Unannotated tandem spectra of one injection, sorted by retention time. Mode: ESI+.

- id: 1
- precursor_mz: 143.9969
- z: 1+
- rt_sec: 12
No.	m/z	Intensity
1	71.0494	4
2	84.9597	57
3	97.0075	7
4	99.0440	14
5	100.1120	100
6	102.9702	19
7	116.9720	19
8	117.9802	5
9	118.9674	5
10	120.0236	6
11	120.9809	15
12	121.9662	25
13	122.0193	86
//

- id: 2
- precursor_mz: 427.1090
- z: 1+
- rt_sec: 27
No.	m/z	Intensity
1	136.0620	12
2	159.0277	100
3	160.0319	6
4	291.0693	35
5	292.0721	5
//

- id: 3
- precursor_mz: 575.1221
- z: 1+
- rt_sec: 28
No.	m/z	Intensity
1	159.0276	6
2	174.0387	25
3	175.0017	21
4	306.0799	17
5	307.0430	100
6	308.0459	14
7	309.0417	7
//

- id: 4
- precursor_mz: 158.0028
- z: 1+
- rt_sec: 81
No.	m/z	Intensity
1	55.9349	30
2	72.9373	9
3	88.9684	8
4	90.9476	11
5	97.0076	35
6	106.9919	29
7	107.9504	5
8	108.9582	6
9	113.9638	26
10	125.0027	100
11	125.9610	12
12	128.9508	32
13	131.9744	20
14	135.9455	18
15	146.9614	33
16	153.9559	17
//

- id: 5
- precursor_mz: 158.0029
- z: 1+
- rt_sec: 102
No.	m/z	Intensity
1	55.9349	25
2	72.9374	7
3	88.9684	6
4	90.9477	8
5	97.0077	36
6	106.9921	29
7	107.9505	5
8	113.9638	16
9	125.0028	100
10	125.9613	9
11	128.9510	25
12	131.9745	13
13	135.9457	15
14	146.9615	28
15	153.9561	14
//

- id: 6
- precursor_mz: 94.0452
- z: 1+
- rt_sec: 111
No.	m/z	Intensity
1	56.9652	10
2	57.0582	7
3	67.0551	7
4	71.0294	100
5	71.0732	10
6	72.0281	15
7	80.0346	40
8	81.0333	7
9	84.0159	6
//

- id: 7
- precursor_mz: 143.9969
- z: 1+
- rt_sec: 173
No.	m/z	Intensity
1	62.9294	7
2	71.0494	5
3	84.9597	47
4	97.0076	9
5	99.0441	15
6	100.1120	19
7	102.9703	17
8	120.0239	4
9	120.9810	10
10	121.9662	57
11	122.0193	100
//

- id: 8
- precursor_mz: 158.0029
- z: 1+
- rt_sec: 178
No.	m/z	Intensity
1	55.9349	29
2	72.9374	6
3	78.9971	4
4	88.9684	6
5	90.9476	8
6	97.0076	41
7	106.9919	27
8	107.9504	5
9	113.9637	8
10	125.0026	100
11	125.9611	8
12	128.9508	27
13	131.9742	7
14	135.9456	14
15	146.9613	26
16	153.9559	13
//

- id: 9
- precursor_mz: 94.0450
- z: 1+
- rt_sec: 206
No.	m/z	Intensity
1	67.0550	5
2	71.0294	100
3	72.0281	18
4	80.0345	42
5	81.0339	7
//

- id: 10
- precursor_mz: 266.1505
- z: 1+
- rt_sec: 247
No.	m/z	Intensity
1	98.9841	22
2	140.9949	98
3	168.9897	100
4	220.9100	10
5	250.1815	12
//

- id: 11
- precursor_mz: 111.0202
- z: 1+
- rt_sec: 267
No.	m/z	Intensity
1	56.9653	10
2	60.0448	5
3	79.0180	5
4	87.0041	85
5	88.0042	97
6	89.0019	45
7	96.0092	18
8	97.0095	100
9	98.0072	48
10	106.0148	9
11	107.0125	4
//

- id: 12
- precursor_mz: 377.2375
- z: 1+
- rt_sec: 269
No.	m/z	Intensity
1	78.9234	45
2	247.1962	62
3	333.0491	63
4	359.2221	100
//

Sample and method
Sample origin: Mus musculus
Instrument: Q-Exactive
Preparation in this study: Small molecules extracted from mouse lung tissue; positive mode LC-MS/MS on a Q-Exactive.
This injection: material: lung tissue; genotype: LDLR knockout; method: positive mode LC-MS/MS, Q-Exactive; medium: high-fat diet; setting: On counter; latitude and longitude as deposited: 32.84 N, 117.26 W; treatment: air control; time: 4 weeks
Study: Mouse Lung Tissue Extract
